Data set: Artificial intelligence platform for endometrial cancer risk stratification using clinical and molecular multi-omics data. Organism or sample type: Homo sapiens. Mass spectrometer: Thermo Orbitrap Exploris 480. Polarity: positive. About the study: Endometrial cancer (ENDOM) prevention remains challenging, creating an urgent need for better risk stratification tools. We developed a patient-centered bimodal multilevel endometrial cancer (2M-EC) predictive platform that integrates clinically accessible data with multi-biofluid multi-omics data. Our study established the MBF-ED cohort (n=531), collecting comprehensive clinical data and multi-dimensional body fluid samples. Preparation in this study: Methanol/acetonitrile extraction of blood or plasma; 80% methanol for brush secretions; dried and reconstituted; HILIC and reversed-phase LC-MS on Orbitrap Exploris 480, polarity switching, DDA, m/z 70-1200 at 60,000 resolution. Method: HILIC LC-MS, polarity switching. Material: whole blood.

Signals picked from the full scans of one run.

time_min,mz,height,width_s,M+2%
2.64,834.600,1.2e8,9,-
2.64,794.605,7.5e7,9,-
2.64,832.584,6.6e7,9,-
2.64,830.568,2.9e7,10,-
2.64,793.593,1.6e7,11,-
2.64,828.551,1.3e7,9,-
2.64,796.622,1.3e7,9,-
2.65,806.569,8.5e8,8,-
2.65,768.589,4.3e7,9,-
2.65,89.731,1.6e7,9,-
2.65,89.843,9.5e6,6,-
2.65,90.067,8.8e6,9,-
2.66,86.953,3.0e7,5,-
2.69,804.552,3.8e7,9,-
2.69,769.593,2.2e7,9,-
2.69,813.616,1.8e7,9,-
2.70,782.569,1.0e9,10,-
2.70,87.064,1.9e7,10,-
2.70,796.582,6.7e6,9,-
2.72,230.248,2.4e7,5,-
2.72,770.603,1.1e7,10,-
2.72,742.574,1.1e7,9,-
2.73,784.583,5.0e8,9,-
2.73,780.553,1.2e8,11,-
2.73,87.177,1.7e7,8,-
2.73,778.537,9.0e6,10,-
2.74,84.286,3.9e7,3,-
2.74,424.342,1.1e7,17,-
2.75,754.538,1.3e7,9,-
2.75,770.566,6.4e6,7,-
2.76,786.599,2.9e8,9,13
2.76,184.073,8.3e7,13,-
2.76,84.398,2.8e7,4,-
2.76,87.401,9.9e6,9,-
2.76,758.660,9.3e6,6,-
2.76,87.288,8.5e6,8,-
2.77,760.579,3.0e8,7,8
2.77,756.553,1.1e8,7,-
2.77,772.582,1.2e7,8,-
2.77,796.524,7.2e6,6,23
